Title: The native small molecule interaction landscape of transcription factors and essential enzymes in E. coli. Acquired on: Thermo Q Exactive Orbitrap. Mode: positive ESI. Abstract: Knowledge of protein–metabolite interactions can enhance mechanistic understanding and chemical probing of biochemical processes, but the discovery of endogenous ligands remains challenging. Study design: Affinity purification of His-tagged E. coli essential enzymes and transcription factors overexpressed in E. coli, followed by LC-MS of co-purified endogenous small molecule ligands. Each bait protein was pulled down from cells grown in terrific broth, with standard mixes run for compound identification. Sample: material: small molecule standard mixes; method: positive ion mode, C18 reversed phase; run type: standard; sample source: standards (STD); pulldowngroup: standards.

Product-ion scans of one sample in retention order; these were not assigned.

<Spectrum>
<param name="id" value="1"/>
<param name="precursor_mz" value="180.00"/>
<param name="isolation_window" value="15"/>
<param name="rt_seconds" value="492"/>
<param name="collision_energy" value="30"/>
<mzs>159.013 116.966 132.959 130.982 163.977 123.080 177.956 51.941 119.951 144.997 149.023 102.948 160.013 95.086 67.936 105.034 161.009 178.107 81.070 132.102 179.106 121.101 172.993 83.930 173.078 107.086 93.070 73.029</mzs>
<intensities>1.00 0.40 0.30 0.30 0.24 0.21 0.20 0.20 0.18 0.18 0.17 0.16 0.15 0.14 0.14 0.13 0.13 0.11 0.11 0.11 0.11 0.10 0.10 0.10 0.10 0.10 0.10 0.10</intensities>
</Spectrum>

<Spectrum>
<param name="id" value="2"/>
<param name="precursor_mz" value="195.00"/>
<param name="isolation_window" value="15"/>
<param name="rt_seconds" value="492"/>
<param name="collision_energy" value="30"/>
<mzs>187.009 74.097 69.070 156.998 139.112 95.086 57.071 107.086 111.117 195.174 81.070 83.086 172.993 89.060 121.101 109.101 135.117 123.081 137.096 55.055 95.050 93.070 100.076 119.085 67.055 109.065 193.120 167.070</mzs>
<intensities>1.00 0.57 0.52 0.52 0.42 0.41 0.38 0.34 0.32 0.30 0.29 0.28 0.27 0.27 0.26 0.24 0.23 0.22 0.21 0.20 0.20 0.20 0.19 0.18 0.18 0.17 0.17 0.16</intensities>
</Spectrum>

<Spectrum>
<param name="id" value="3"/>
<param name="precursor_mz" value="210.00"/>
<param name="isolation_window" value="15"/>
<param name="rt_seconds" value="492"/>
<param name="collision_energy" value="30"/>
<mzs>202.963 201.024 186.969 160.917 171.014 149.023 188.948 141.000 174.932 187.008 80.948 57.071 175.903 209.153 158.027 95.086 81.070 209.116 177.956 95.049 107.086 109.101 121.101 69.070 191.972 156.998 200.951 51.941</mzs>
<intensities>1.00 0.35 0.35 0.29 0.21 0.15 0.14 0.12 0.12 0.11 0.09 0.09 0.09 0.09 0.09 0.08 0.08 0.07 0.07 0.07 0.06 0.06 0.06 0.06 0.06 0.05 0.05 0.05</intensities>
</Spectrum>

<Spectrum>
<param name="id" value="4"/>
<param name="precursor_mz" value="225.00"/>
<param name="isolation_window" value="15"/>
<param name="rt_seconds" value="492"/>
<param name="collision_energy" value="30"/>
<mzs>90.977 215.040 185.029 95.050 57.071 141.000 81.070 95.086 201.024 225.043 69.071 93.070 224.128 109.101 123.080 219.046 121.101 93.037 187.009 171.014 53.039 67.055 107.086 83.086 217.019 219.174 97.065 55.055</mzs>
<intensities>1.00 0.80 0.55 0.43 0.41 0.36 0.35 0.34 0.31 0.29 0.28 0.26 0.26 0.26 0.26 0.23 0.23 0.21 0.20 0.20 0.20 0.20 0.19 0.18 0.17 0.17 0.16 0.16</intensities>
</Spectrum>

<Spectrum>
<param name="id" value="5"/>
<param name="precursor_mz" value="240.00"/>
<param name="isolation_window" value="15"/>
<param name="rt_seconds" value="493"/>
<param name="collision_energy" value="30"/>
<mzs>237.079 57.071 223.063 238.080 91.058 95.086 81.070 226.893 235.169 237.147 69.071 109.101 231.035 201.025 239.074 93.037 83.086 71.086 67.055 218.869 107.053 121.101 209.117 55.055 89.060 51.941 73.047 93.070</mzs>
<intensities>1.00 0.30 0.26 0.22 0.18 0.17 0.17 0.15 0.15 0.14 0.13 0.13 0.12 0.12 0.12 0.12 0.12 0.11 0.10 0.09 0.09 0.09 0.08 0.08 0.07 0.07 0.07 0.06</intensities>
</Spectrum>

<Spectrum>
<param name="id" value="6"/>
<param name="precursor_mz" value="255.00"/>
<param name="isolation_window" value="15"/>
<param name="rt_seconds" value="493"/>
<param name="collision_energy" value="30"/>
<mzs>249.184 57.071 95.086 69.071 81.070 218.868 209.117 251.126 51.941 109.101 55.055 67.055 93.037 83.086 98.985 215.040 245.051 71.086 121.101 107.086 149.023 97.102 88.076 233.153 123.080 254.248 93.070 80.948</mzs>
<intensities>1.00 0.85 0.60 0.50 0.47 0.45 0.44 0.36 0.35 0.35 0.33 0.33 0.32 0.30 0.30 0.30 0.27 0.27 0.26 0.25 0.25 0.22 0.22 0.20 0.20 0.19 0.19 0.18</intensities>
</Spectrum>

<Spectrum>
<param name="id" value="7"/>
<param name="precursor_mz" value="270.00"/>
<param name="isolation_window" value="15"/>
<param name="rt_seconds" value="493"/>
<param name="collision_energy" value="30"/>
<mzs>57.071 218.868 95.086 220.884 71.086 88.076 81.070 69.071 109.101 51.941 83.086 106.087 236.878 55.055 97.101 67.055 85.102 219.874 70.066 256.262 107.086 270.315 123.117 67.936 93.037 93.070 123.080 121.101</mzs>
<intensities>1.00 1.00 0.75 0.57 0.57 0.54 0.53 0.51 0.47 0.45 0.39 0.35 0.33 0.31 0.30 0.30 0.28 0.28 0.27 0.23 0.22 0.22 0.21 0.20 0.20 0.17 0.17 0.17</intensities>
</Spectrum>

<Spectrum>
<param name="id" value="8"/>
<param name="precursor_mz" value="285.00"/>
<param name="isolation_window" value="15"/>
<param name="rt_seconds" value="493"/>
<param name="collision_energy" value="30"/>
<mzs>284.294 220.884 282.278 218.869 57.071 95.086 149.023 81.070 69.071 283.260 102.948 109.101 208.883 51.941 71.086 83.086 236.878 55.055 88.076 97.101 67.055 219.873 72.938 93.037 242.247 285.299 281.294 121.101</mzs>
<intensities>1.00 0.99 0.92 0.87 0.72 0.71 0.62 0.56 0.50 0.47 0.45 0.43 0.40 0.39 0.39 0.37 0.32 0.31 0.31 0.29 0.28 0.26 0.24 0.24 0.23 0.23 0.23 0.23</intensities>
</Spectrum>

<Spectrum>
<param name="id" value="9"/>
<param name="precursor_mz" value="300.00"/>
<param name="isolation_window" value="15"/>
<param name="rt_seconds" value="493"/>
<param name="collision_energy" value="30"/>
<mzs>218.868 57.071 90.977 81.070 220.885 95.086 109.101 69.071 93.037 83.086 51.941 80.948 71.086 299.062 236.878 219.870 121.101 67.055 226.893 123.117 55.055 93.070 149.023 293.174 282.279 97.065 107.086 279.232</mzs>
<intensities>1.00 0.74 0.54 0.45 0.43 0.42 0.41 0.40 0.36 0.32 0.32 0.31 0.30 0.30 0.30 0.26 0.25 0.25 0.24 0.24 0.23 0.23 0.21 0.21 0.21 0.20 0.18 0.17</intensities>
</Spectrum>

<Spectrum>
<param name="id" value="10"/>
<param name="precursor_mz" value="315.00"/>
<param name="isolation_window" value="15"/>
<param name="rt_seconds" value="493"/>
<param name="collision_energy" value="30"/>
<mzs>93.037 91.058 77.042 75.027 79.022 105.073 57.071 313.273 61.011 59.032 71.086 73.047 83.086 69.070 97.102 237.112 209.117 119.089 95.086 95.016 85.102 309.202 111.117 81.070 67.055 55.055 109.101 133.104</mzs>
<intensities>1.00 0.84 0.77 0.29 0.28 0.24 0.22 0.22 0.17 0.16 0.14 0.14 0.13 0.13 0.12 0.11 0.11 0.10 0.10 0.09 0.08 0.07 0.07 0.07 0.07 0.06 0.06 0.06</intensities>
</Spectrum>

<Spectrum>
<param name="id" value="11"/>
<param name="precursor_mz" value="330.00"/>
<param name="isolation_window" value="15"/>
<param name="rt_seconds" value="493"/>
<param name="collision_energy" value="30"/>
<mzs>93.037 75.027 325.292 77.042 326.295 328.340 91.058 57.071 98.984 83.086 95.086 109.101 67.055 327.077 61.011 218.868 69.070</mzs>
<intensities>1.00 0.43 0.38 0.09 0.08 0.08 0.07 0.06 0.06 0.06 0.05 0.05 0.05 0.05 0.04 0.04 0.04</intensities>
</Spectrum>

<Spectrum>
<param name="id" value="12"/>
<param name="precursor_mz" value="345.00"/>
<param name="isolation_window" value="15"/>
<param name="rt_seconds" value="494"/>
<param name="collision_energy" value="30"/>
<mzs>329.323 93.037 91.058 77.042 75.027 330.326 73.047 59.032 105.073 61.011 79.022 343.339 97.102 119.089 145.104 69.071 71.086 83.086 331.326 111.117 57.071 133.104 147.120 67.055</mzs>
<intensities>1.00 0.74 0.64 0.57 0.43 0.26 0.25 0.24 0.24 0.22 0.13 0.12 0.10 0.10 0.07 0.07 0.07 0.07 0.07 0.06 0.06 0.06 0.04 0.04</intensities>
</Spectrum>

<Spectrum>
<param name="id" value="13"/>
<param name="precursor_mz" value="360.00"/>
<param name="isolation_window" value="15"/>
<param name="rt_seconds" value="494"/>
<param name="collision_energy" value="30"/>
<mzs>93.037 353.266 57.071 95.086 323.276 107.052 81.070 90.977 354.269 341.304 75.027 109.101 71.086 345.319 69.071 83.086 80.948 97.102 123.117 85.102 67.055 55.055 267.268 358.368 266.982 95.016 91.058 324.278</mzs>
<intensities>1.00 0.82 0.35 0.26 0.26 0.24 0.23 0.21 0.21 0.21 0.21 0.20 0.17 0.17 0.16 0.15 0.12 0.12 0.11 0.10 0.09 0.09 0.09 0.08 0.07 0.07 0.07 0.07</intensities>
</Spectrum>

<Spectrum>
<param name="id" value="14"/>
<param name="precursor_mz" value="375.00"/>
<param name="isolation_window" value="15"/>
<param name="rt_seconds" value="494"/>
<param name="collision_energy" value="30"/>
<mzs>93.037 91.058 77.042 329.322 343.338 75.027 357.354 73.047 57.071 105.073 61.011 79.021 72.081 69.070 71.086 95.086 97.102 83.086 59.032 330.326 81.070 358.356 80.948 67.055 344.341 372.231 88.076 95.016</mzs>
<intensities>1.00 0.75 0.56 0.39 0.36 0.32 0.28 0.21 0.20 0.19 0.18 0.18 0.16 0.15 0.15 0.14 0.13 0.13 0.12 0.12 0.12 0.11 0.11 0.10 0.09 0.09 0.08 0.08</intensities>
</Spectrum>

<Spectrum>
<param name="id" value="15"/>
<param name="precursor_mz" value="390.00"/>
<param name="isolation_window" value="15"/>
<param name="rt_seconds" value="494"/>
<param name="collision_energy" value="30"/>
<mzs>149.023 211.148 57.071 71.086 197.201 167.034 93.037 69.071 210.140 95.086 195.118 212.151 377.354 81.070 109.101 107.052 80.948 167.055 389.328 83.086 150.027 197.132 379.241 196.125 97.065 55.055 89.060 123.117</mzs>
<intensities>1.00 0.65 0.21 0.20 0.18 0.18 0.15 0.14 0.14 0.14 0.13 0.13 0.11 0.11 0.11 0.10 0.10 0.09 0.09 0.09 0.08 0.08 0.08 0.07 0.07 0.07 0.07 0.07</intensities>
</Spectrum>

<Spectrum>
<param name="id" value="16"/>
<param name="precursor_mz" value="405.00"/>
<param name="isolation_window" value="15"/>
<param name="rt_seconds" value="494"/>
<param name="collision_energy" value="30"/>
<mzs>399.349 107.053 400.351 93.037 80.948 95.086 81.070 69.071 109.102 147.065 71.086 195.123 167.055 83.086 57.071 91.058 89.060 77.042 401.348 64.978 67.055 117.073 399.306 97.065 183.050 55.055 82.945 90.977</mzs>
<intensities>1.00 0.70 0.38 0.33 0.32 0.31 0.27 0.23 0.23 0.22 0.21 0.20 0.18 0.18 0.18 0.15 0.15 0.15 0.15 0.15 0.15 0.13 0.13 0.13 0.12 0.12 0.11 0.11</intensities>
</Spectrum>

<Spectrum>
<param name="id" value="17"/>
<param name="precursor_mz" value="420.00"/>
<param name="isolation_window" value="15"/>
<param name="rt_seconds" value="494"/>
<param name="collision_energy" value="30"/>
<mzs>119.086 71.086 149.023 57.071 107.053 85.102 93.037 413.268 90.977 80.948 89.060 237.079 83.086 69.071 171.014 81.070 239.149 127.148 109.101 95.086 91.058 117.073 185.030 77.042 167.055 75.027 417.345 123.117</mzs>
<intensities>1.00 0.98 0.94 0.65 0.64 0.61 0.51 0.37 0.33 0.32 0.30 0.29 0.25 0.25 0.24 0.22 0.21 0.20 0.19 0.18 0.17 0.17 0.17 0.16 0.14 0.14 0.13 0.13</intensities>
</Spectrum>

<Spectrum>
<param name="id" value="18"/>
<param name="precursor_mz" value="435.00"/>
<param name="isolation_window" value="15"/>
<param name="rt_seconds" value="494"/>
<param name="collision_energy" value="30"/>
<mzs>90.977 89.060 239.148 226.951 80.948 57.071 69.071 107.053 109.102 237.078 95.086 133.086 83.086 93.037 81.070 429.318 71.086 64.978 185.030 59.061 67.055 428.382 107.086 195.033 327.079 55.055 85.102 98.985</mzs>
<intensities>1.00 0.80 0.70 0.70 0.67 0.67 0.51 0.50 0.49 0.49 0.48 0.47 0.44 0.44 0.39 0.35 0.35 0.34 0.34 0.30 0.28 0.27 0.26 0.25 0.25 0.24 0.22 0.22</intensities>
</Spectrum>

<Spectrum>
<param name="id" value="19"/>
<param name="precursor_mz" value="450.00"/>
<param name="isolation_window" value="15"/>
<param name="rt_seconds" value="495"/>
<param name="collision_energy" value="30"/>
<mzs>445.309 81.070 187.075 446.314 428.134 95.086 445.161 69.071 109.101 186.067 123.117 107.086 429.136 57.071 149.132 83.086 135.117 93.070 149.023 121.101 447.319 80.948 213.091 55.055 89.060 67.055 443.336 59.061</mzs>
<intensities>1.00 0.71 0.67 0.59 0.59 0.51 0.49 0.41 0.38 0.28 0.27 0.25 0.20 0.20 0.20 0.18 0.18 0.18 0.17 0.17 0.16 0.15 0.15 0.15 0.15 0.15 0.15 0.13</intensities>
</Spectrum>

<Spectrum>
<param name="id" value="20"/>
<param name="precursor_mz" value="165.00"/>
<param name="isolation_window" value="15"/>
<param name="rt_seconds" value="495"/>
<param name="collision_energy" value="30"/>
<mzs>163.111 132.959 157.018 109.065 163.039 104.964 158.017 122.974 89.071 123.080 119.951 90.948 51.941 81.070 107.086 158.154 72.045 67.935 149.023 114.948 130.982 134.073 93.070 159.013 72.938 163.977 95.086 150.969</mzs>
<intensities>1.00 0.60 0.41 0.39 0.35 0.34 0.33 0.33 0.32 0.29 0.28 0.27 0.26 0.24 0.22 0.21 0.20 0.19 0.18 0.18 0.17 0.17 0.17 0.17 0.16 0.16 0.16 0.16</intensities>
</Spectrum>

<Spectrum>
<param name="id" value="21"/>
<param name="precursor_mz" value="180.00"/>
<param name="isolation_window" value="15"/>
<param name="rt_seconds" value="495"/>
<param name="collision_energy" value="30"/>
<mzs>159.013 116.966 130.982 132.959 163.977 51.941 119.951 144.997 177.956 123.080 160.013 149.023 102.948 95.086 178.108 161.009 172.993 121.101 173.078 81.070 105.034 67.936 73.029 137.096 107.086 83.930 156.998 132.102</mzs>
<intensities>1.00 0.33 0.28 0.25 0.24 0.20 0.18 0.17 0.17 0.17 0.14 0.14 0.13 0.12 0.12 0.11 0.11 0.11 0.11 0.10 0.10 0.10 0.10 0.10 0.09 0.09 0.08 0.08</intensities>
</Spectrum>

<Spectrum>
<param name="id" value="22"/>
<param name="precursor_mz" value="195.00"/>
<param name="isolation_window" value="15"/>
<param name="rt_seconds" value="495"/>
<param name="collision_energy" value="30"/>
<mzs>187.009 74.097 69.070 156.998 139.112 95.086 57.071 109.101 81.070 121.101 107.086 89.060 195.174 83.086 172.993 55.055 123.080 111.117 194.117 100.076 93.070 93.037 67.055 137.096 95.050 135.117 191.142 71.050</mzs>
<intensities>1.00 0.54 0.53 0.50 0.37 0.37 0.31 0.31 0.27 0.25 0.25 0.24 0.24 0.22 0.22 0.22 0.22 0.21 0.21 0.20 0.19 0.19 0.18 0.18 0.18 0.17 0.16 0.15</intensities>
</Spectrum>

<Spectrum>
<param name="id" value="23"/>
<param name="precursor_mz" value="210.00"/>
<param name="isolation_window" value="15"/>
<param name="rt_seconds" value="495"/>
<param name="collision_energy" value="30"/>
<mzs>202.963 201.024 186.969 160.917 171.014 149.023 188.948 80.948 141.000 187.008 174.932 175.904 209.153 57.071 209.116 95.086 95.049 158.027 191.972 177.956 107.086 81.070 109.101 121.101 69.071 163.977 202.024 156.998</mzs>
<intensities>1.00 0.36 0.35 0.26 0.24 0.14 0.14 0.13 0.11 0.11 0.10 0.09 0.09 0.09 0.08 0.07 0.07 0.07 0.06 0.06 0.06 0.06 0.05 0.05 0.05 0.05 0.04 0.04</intensities>
</Spectrum>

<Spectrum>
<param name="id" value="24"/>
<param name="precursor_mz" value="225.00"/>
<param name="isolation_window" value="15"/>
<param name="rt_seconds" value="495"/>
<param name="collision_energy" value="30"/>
<mzs>90.977 215.040 185.029 95.050 57.071 201.024 95.086 93.070 141.000 224.128 81.070 225.042 69.071 109.101 171.014 121.101 158.964 93.037 67.055 83.086 123.081 219.174 53.039 107.086 187.009 55.055 79.055 219.047</mzs>
<intensities>1.00 0.33 0.27 0.16 0.16 0.16 0.15 0.14 0.14 0.14 0.12 0.12 0.12 0.11 0.11 0.10 0.10 0.10 0.09 0.09 0.09 0.09 0.09 0.08 0.08 0.08 0.08 0.08</intensities>
</Spectrum>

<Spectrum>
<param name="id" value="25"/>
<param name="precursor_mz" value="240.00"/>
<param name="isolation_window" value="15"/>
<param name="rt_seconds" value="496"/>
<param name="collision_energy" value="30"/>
<mzs>237.079 57.071 223.063 238.080 91.058 95.086 226.893 81.070 201.024 235.169 237.147 69.071 93.037 231.035 218.868 109.101 71.086 83.086 67.055 107.053 239.073 51.941 55.055 89.060 121.101 93.070 73.047 107.086</mzs>
<intensities>1.00 0.29 0.26 0.23 0.20 0.18 0.17 0.16 0.13 0.13 0.13 0.12 0.11 0.11 0.11 0.11 0.11 0.11 0.11 0.10 0.09 0.08 0.08 0.07 0.07 0.07 0.07 0.07</intensities>
</Spectrum>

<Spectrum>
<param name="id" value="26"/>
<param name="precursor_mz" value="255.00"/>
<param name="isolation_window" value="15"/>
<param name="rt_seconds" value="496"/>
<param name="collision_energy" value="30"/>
<mzs>251.046 249.184 57.071 69.071 95.086 218.868 81.070 95.049 109.101 83.086 98.985 209.117 93.037 71.086 80.948 51.941 55.055 245.050 251.126 253.142 121.101 67.055 107.086 97.101 149.023 215.039 97.065 88.076</mzs>
<intensities>1.00 0.71 0.40 0.36 0.35 0.31 0.31 0.29 0.29 0.25 0.23 0.21 0.20 0.19 0.19 0.18 0.17 0.17 0.16 0.16 0.15 0.15 0.15 0.15 0.15 0.15 0.13 0.13</intensities>
</Spectrum>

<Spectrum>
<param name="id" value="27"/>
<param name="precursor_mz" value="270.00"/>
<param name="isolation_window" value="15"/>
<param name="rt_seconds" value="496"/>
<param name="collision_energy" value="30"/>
<mzs>57.071 218.868 95.086 220.885 71.086 51.941 88.076 81.070 69.071 109.101 83.086 67.055 236.879 106.086 219.873 85.102 70.066 97.101 55.055 93.037 121.101 67.936 107.085 123.080 270.316 93.070 90.977 267.120</mzs>
<intensities>1.00 0.92 0.63 0.53 0.52 0.51 0.50 0.47 0.45 0.42 0.41 0.34 0.31 0.30 0.29 0.27 0.25 0.25 0.22 0.21 0.21 0.20 0.19 0.18 0.17 0.17 0.17 0.16</intensities>
</Spectrum>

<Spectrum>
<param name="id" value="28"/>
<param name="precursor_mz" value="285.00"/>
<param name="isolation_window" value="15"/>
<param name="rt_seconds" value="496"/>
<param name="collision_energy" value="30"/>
<mzs>218.868 220.884 284.294 282.278 57.071 149.023 95.086 102.948 81.070 69.071 83.086 283.259 208.883 109.101 51.941 71.086 55.055 242.247 236.878 97.102 67.055 88.076 72.938 121.101 93.070 226.894 219.872 135.117</mzs>
<intensities>1.00 0.94 0.80 0.77 0.68 0.68 0.58 0.55 0.52 0.48 0.46 0.43 0.40 0.39 0.37 0.36 0.34 0.33 0.32 0.31 0.29 0.29 0.26 0.25 0.23 0.23 0.22 0.21</intensities>
</Spectrum>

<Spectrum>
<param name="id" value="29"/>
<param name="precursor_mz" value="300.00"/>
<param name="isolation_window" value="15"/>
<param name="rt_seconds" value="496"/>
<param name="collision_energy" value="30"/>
<mzs>218.868 57.071 95.086 90.977 220.885 69.071 71.086 109.102 81.070 93.037 83.086 51.941 236.878 80.948 299.063 67.055 121.101 293.174 219.871 88.076 97.101 282.279 123.117 226.894 93.070 219.174 254.888 55.055</mzs>
<intensities>1.00 0.80 0.68 0.50 0.43 0.41 0.40 0.40 0.37 0.36 0.34 0.33 0.33 0.33 0.28 0.28 0.26 0.26 0.26 0.26 0.25 0.25 0.25 0.24 0.23 0.22 0.22 0.22</intensities>
</Spectrum>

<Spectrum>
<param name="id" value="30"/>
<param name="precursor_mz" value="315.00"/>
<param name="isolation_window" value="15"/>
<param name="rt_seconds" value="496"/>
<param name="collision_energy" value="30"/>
<mzs>93.037 77.042 91.058 75.027 79.021 105.073 61.011 59.032 73.047 57.071 97.101 69.070 71.086 83.086 313.273 95.016 119.089 111.117 133.104 55.055 67.055 85.102 95.086 62.990 81.070 94.036 147.120 209.117</mzs>
<intensities>1.00 0.86 0.85 0.34 0.28 0.26 0.21 0.21 0.18 0.15 0.11 0.10 0.10 0.10 0.09 0.09 0.08 0.06 0.06 0.05 0.05 0.05 0.05 0.05 0.04 0.04 0.04 0.04</intensities>
</Spectrum>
